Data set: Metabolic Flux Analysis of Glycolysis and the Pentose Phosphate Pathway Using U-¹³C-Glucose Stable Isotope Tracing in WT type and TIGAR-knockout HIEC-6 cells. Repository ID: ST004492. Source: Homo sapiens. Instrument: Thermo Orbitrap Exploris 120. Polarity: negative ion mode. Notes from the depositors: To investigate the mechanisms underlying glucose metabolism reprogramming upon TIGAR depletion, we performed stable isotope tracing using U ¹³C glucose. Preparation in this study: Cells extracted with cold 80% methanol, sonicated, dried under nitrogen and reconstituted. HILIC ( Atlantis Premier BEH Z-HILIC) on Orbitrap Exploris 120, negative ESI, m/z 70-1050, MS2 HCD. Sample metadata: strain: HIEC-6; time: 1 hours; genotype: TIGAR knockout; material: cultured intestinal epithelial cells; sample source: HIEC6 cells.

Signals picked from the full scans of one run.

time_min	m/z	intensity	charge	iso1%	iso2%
2.35	191.9838	3.9e5	-	-	-
2.35	189.0339	1.8e5	-	-	-
2.36	168.8362	4.0e5	-	-	-
2.37	170.8332	6.8e5	1	7	19
2.37	211.9292	2.1e5	-	-	-
2.37	141.0169	1.9e6	-	-	-
2.38	143.9914	2.3e5	-	-	-
2.38	163.8403	2.2e5	-	-	-
2.38	146.9660	5.2e5	-	-	-
2.38	168.8362	4.1e5	-	-	-
2.39	132.0125	6.2e5	-	-	-
2.39	242.0782	3.1e5	1	10	-
2.39	146.9660	5.3e5	-	-	-
2.39	165.8373	2.2e5	-	-	-
2.40	168.8362	4.0e5	-	-	-
2.40	164.0717	4.2e5	-	-	-
2.42	189.9711	2.9e5	-	-	-
2.42	148.9213	1.9e5	-	-	-
2.43	214.0155	5.3e5	1	8	5
2.43	191.9838	4.0e5	-	-	-
2.43	248.9511	2.8e5	-	-	-
2.43	168.9894	4.0e5	-	-	-
2.43	115.9207	2.2e5	-	-	-
2.44	287.0142	6.4e5	1	13	14
2.44	381.9709	3.3e5	-	-	-
2.44	149.9191	1.9e5	-	-	-
2.44	141.0169	1.5e6	-	-	-
2.44	166.0179	9.9e5	1	7	9
2.44	321.9498	2.4e5	-	-	-
2.45	460.1234	2.3e5	-	-	-
2.45	285.0892	1.0e6	1	13	5
2.45	357.9264	6.3e5	-	-	-
2.45	247.0260	2.4e5	-	-	-
2.46	258.9582	1.5e6	1	6	-
2.46	224.9067	1.3e6	1	6	32
2.46	380.0458	9.7e5	1	17	-
2.46	307.0472	9.6e5	-	-	-
2.46	216.9901	6.4e5	1	10	6
2.46	209.1547	6.2e5	1	14	-
2.46	260.8834	6.0e5	-	-	-
2.46	262.8804	4.3e5	-	-	-
2.46	125.8747	4.3e5	-	-	-
2.46	453.0443	3.9e5	1	16	13
2.46	306.0493	3.7e5	1	13	-
2.46	253.1445	3.3e5	-	-	-
2.46	188.0460	2.9e5	-	-	-
2.46	359.9232	2.3e5	-	-	-
2.46	319.0271	2.1e5	-	-	-
2.46	338.9950	1.9e5	-	-	-
2.46	283.1639	1.7e6	1	14	-
2.46	354.0761	1.2e6	1	13	31
2.46	356.0013	1.2e6	1	9	34
2.46	236.0598	9.6e5	-	-	-
2.46	451.1191	6.9e5	1	14	-
2.46	115.9207	6.7e5	-	-	-
2.46	146.9660	6.5e5	-	-	-
2.46	377.1227	5.6e5	-	-	-
2.46	320.0248	4.8e5	1	13	-
2.46	94.9808	2.6e5	-	-	-
2.46	218.0774	2.2e5	-	-	-
2.47	449.1939	7.9e5	1	15	-
2.47	317.1017	4.2e5	1	14	-
2.47	195.9058	3.4e5	-	-	-
2.47	248.0237	3.0e5	-	-	-
2.47	208.0559	3.0e5	-	-	-
2.47	285.9772	3.0e5	-	-	-
2.47	293.1754	3.0e5	1	19	-
2.47	448.1963	2.4e5	-	-	-
2.47	288.0766	2.2e5	-	-	-
2.47	379.1175	2.2e5	-	-	-
2.47	531.1968	2.1e5	1	33	-
2.47	212.0904	1.6e6	1	10	-
2.47	260.9553	8.5e5	-	-	-
2.47	246.0281	5.8e5	-	-	-
2.47	215.0649	4.2e5	1	14	-
2.47	174.0876	2.4e5	-	-	-
2.47	131.0844	2.0e5	-	-	-
2.47	240.0732	2.0e5	-	-	-
2.47	265.9511	2.0e5	-	-	-
2.48	194.9058	1.8e6	-	-	-
2.48	158.9394	1.3e6	-	-	-
2.48	100.9336	8.7e5	-	-	-
2.48	117.9287	6.5e5	-	-	-
2.48	171.0775	5.3e5	1	12	-
2.48	283.0027	3.1e5	-	-	-
2.48	222.9816	2.4e5	-	-	-
2.48	265.1479	2.3e5	-	-	-
2.48	201.0710	2.2e5	-	-	-
2.48	202.0788	7.5e5	-	-	-
2.48	356.1591	5.8e5	1	24	-
2.48	215.0674	4.5e5	1	13	-
2.48	157.0367	4.0e5	-	-	-
2.48	265.0366	3.9e5	-	-	-
2.48	358.0843	3.0e5	1	26	-
2.48	427.0713	2.9e5	-	-	-
2.48	522.1890	2.8e5	1	28	-
2.48	128.0353	1.9e5	-	-	-
2.48	159.0928	4.1e5	-	-	-
2.49	331.9536	3.0e5	1	16	58
2.49	261.0412	2.7e5	1	19	38
